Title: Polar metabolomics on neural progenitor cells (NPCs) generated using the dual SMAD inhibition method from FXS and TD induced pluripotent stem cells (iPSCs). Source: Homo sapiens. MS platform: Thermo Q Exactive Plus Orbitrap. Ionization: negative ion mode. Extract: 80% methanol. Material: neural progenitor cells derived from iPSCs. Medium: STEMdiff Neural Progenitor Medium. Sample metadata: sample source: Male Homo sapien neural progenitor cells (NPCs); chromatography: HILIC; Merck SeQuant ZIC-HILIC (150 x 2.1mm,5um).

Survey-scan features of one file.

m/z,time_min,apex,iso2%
76.003,5.56,1.3e6,-
75.007,5.56,1.0e6,-
117.020,5.56,1.0e6,-
115.014,5.56,8.5e5,-
113.034,5.56,8.0e5,-
147.030,5.56,7.2e5,-
135.066,5.56,7.1e5,-
137.046,5.56,6.5e5,-
299.092,5.56,6.1e5,-
76.987,5.56,6.0e5,-
84.019,5.56,5.9e5,-
153.029,5.56,4.7e5,-
155.035,5.56,4.6e5,-
180.077,5.56,4.5e5,-
187.073,5.56,4.1e5,-
109.003,5.56,4.0e5,-
126.030,5.56,3.4e5,-
193.065,5.56,3.3e5,-
227.068,5.56,3.1e5,-
244.083,5.56,3.1e5,-
144.019,5.56,2.9e5,-
230.068,5.56,2.9e5,-
85.039,5.56,2.8e5,-
112.003,5.56,2.5e5,-
85.003,5.56,2.5e5,-
182.056,5.56,2.5e5,-
192.088,5.56,2.3e5,-
226.110,5.56,2.2e5,-
257.079,5.56,2.2e5,-
221.067,5.56,2.1e5,-
129.029,5.56,2.1e5,-
149.071,5.56,2.0e5,-
215.105,5.56,1.7e5,-
221.104,5.56,1.5e5,-
454.187,5.56,1.3e5,-
414.155,5.56,1.9e5,-
240.084,5.56,1.6e5,-
232.084,5.58,3.7e5,-
97.106,5.58,2.2e5,-
187.098,5.58,2.0e5,-
457.189,5.58,1.9e5,-
280.096,5.58,1.5e5,-
164.057,5.58,1.5e5,-
253.086,5.59,5.6e5,-
235.328,5.59,4.9e5,-
269.081,5.59,4.6e5,-
251.070,5.59,4.6e5,-
251.105,5.59,2.8e5,-
473.175,5.59,2.5e5,-
239.105,5.59,2.3e5,-
258.099,5.59,1.9e5,-
234.100,5.59,1.6e5,-
256.084,5.59,1.6e5,-
238.876,5.61,5.0e5,-
277.071,5.61,1.8e5,-
478.188,5.61,6.2e5,-
236.973,5.61,5.7e5,-
475.155,5.61,2.4e5,-
240.098,5.63,3.7e5,-
124.047,5.63,2.1e5,-
275.047,5.63,1.5e5,-
237.124,5.63,3.7e5,-
238.108,5.63,1.8e5,-
237.129,5.65,8.6e5,-
237.139,5.65,3.0e5,-
227.105,5.65,2.8e5,-
241.092,5.65,2.3e5,-
256.095,5.65,1.4e5,-
237.018,5.65,1.3e5,-
237.056,5.66,8.0e5,-
237.114,5.66,4.7e5,-
237.043,5.66,3.1e5,-
211.073,5.68,5.4e5,-
80.964,5.68,5.2e5,-
252.100,5.68,4.5e5,-
170.046,5.68,4.4e5,-
237.068,5.68,4.1e5,-
115.029,5.68,3.6e5,-
87.044,5.68,3.1e5,-
269.116,5.68,3.1e5,-
123.066,5.68,2.9e5,-
108.032,5.68,2.7e5,-
119.048,5.68,2.6e5,-
91.039,5.68,2.5e5,-
249.089,5.68,2.4e5,-
199.098,5.68,1.9e5,-
207.052,5.68,1.6e5,-
237.040,5.68,1.4e5,-
127.014,5.68,1.3e5,-
148.070,5.68,1.3e5,-
237.211,5.70,3.3e5,-
448.179,5.70,2.8e5,-
174.041,5.70,2.5e5,-
152.082,5.70,1.9e5,-
214.110,5.70,1.7e5,-
411.108,5.70,5.9e5,-
335.068,5.70,2.2e5,-
237.054,5.72,4.2e5,-
103.039,5.72,1.7e5,-
148.043,5.75,1.0e6,-
189.003,5.75,7.3e5,-
513.146,5.75,3.2e5,-
757.254,5.75,2.0e5,-
212.075,5.75,1.8e5,-
203.082,5.77,1.0e6,-
302.052,5.77,2.1e5,-
735.268,5.77,1.9e5,-
425.171,5.78,3.5e5,-
412.111,5.78,1.4e5,-
428.134,5.79,2.6e5,-
102.018,5.79,2.3e5,-
160.087,5.79,1.6e5,-
418.046,5.80,1.3e5,-
216.089,5.82,1.0e6,-
184.062,5.82,9.8e5,-
158.046,5.82,9.6e5,-
214.073,5.82,9.5e5,-
210.078,5.82,9.4e5,-
135.030,5.82,8.9e5,-
117.019,5.82,8.3e5,-
201.078,5.82,8.0e5,-
203.093,5.82,6.4e5,-
176.046,5.82,5.6e5,-
193.072,5.82,5.4e5,-
155.035,5.82,5.1e5,-
143.035,5.82,5.0e5,-
419.043,5.82,4.5e5,-
92.032,5.82,4.2e5,-
188.093,5.82,4.2e5,-
172.051,5.82,3.9e5,-
215.093,5.82,3.4e5,-
213.078,5.82,3.4e5,-
182.046,5.82,3.4e5,-
201.089,5.82,3.3e5,-
212.057,5.82,3.1e5,-
197.083,5.82,2.9e5,-
144.019,5.82,2.9e5,-
178.072,5.82,2.9e5,-
158.054,5.82,2.5e5,-
197.057,5.82,2.4e5,-
106.048,5.82,2.4e5,-
220.084,5.82,2.3e5,-
215.068,5.82,2.2e5,-
187.098,5.82,2.2e5,-
207.052,5.82,2.0e5,-
214.109,5.82,1.9e5,-
121.003,5.82,1.9e5,-
239.068,5.82,1.9e5,-
190.081,5.82,1.8e5,-
103.029,5.82,1.8e5,-
278.116,5.82,1.7e5,-
204.052,5.82,1.7e5,-
234.100,5.82,1.7e5,-
201.041,5.82,1.6e5,-
163.069,5.82,1.6e5,-
131.060,5.82,1.6e5,-
284.127,5.82,1.6e5,-
265.121,5.82,1.5e5,-
411.057,5.84,1.2e6,-
126.018,5.84,8.1e5,-
89.013,5.84,6.2e5,-
187.072,5.84,5.9e5,-
336.057,5.84,4.0e5,-
107.049,5.84,3.4e5,-
131.043,5.84,2.8e5,-
519.155,5.84,1.8e5,-
437.053,5.84,1.8e5,-
270.111,5.84,1.6e5,-
174.030,5.84,1.5e5,-
280.096,5.84,1.4e5,-
209.068,5.84,1.3e5,-
248.115,5.84,1.3e5,-
233.104,5.84,1.3e5,-
291.112,5.84,1.3e5,-
192.033,5.87,4.9e5,-
176.001,5.87,3.8e5,-
135.970,5.87,1.8e5,-
384.145,5.87,1.6e5,-
489.035,5.89,2.7e5,17
164.071,5.89,1.4e5,-
130.050,5.89,1.3e5,-
320.062,5.89,5.6e5,-
115.014,5.91,9.0e5,-
98.035,5.91,7.9e5,-
76.003,5.91,7.8e5,-
76.987,5.91,6.5e5,-
104.024,5.91,6.5e5,-
97.003,5.91,6.3e5,-
162.030,5.91,5.4e5,-
80.964,5.91,5.2e5,-
84.019,5.91,5.1e5,-
100.003,5.91,5.0e5,-
100.998,5.91,4.9e5,-
168.040,5.91,4.2e5,-
118.003,5.91,4.1e5,-
109.003,5.91,4.0e5,-
79.029,5.91,3.9e5,-
141.029,5.91,3.8e5,-
126.030,5.91,3.8e5,-
129.029,5.91,3.4e5,-
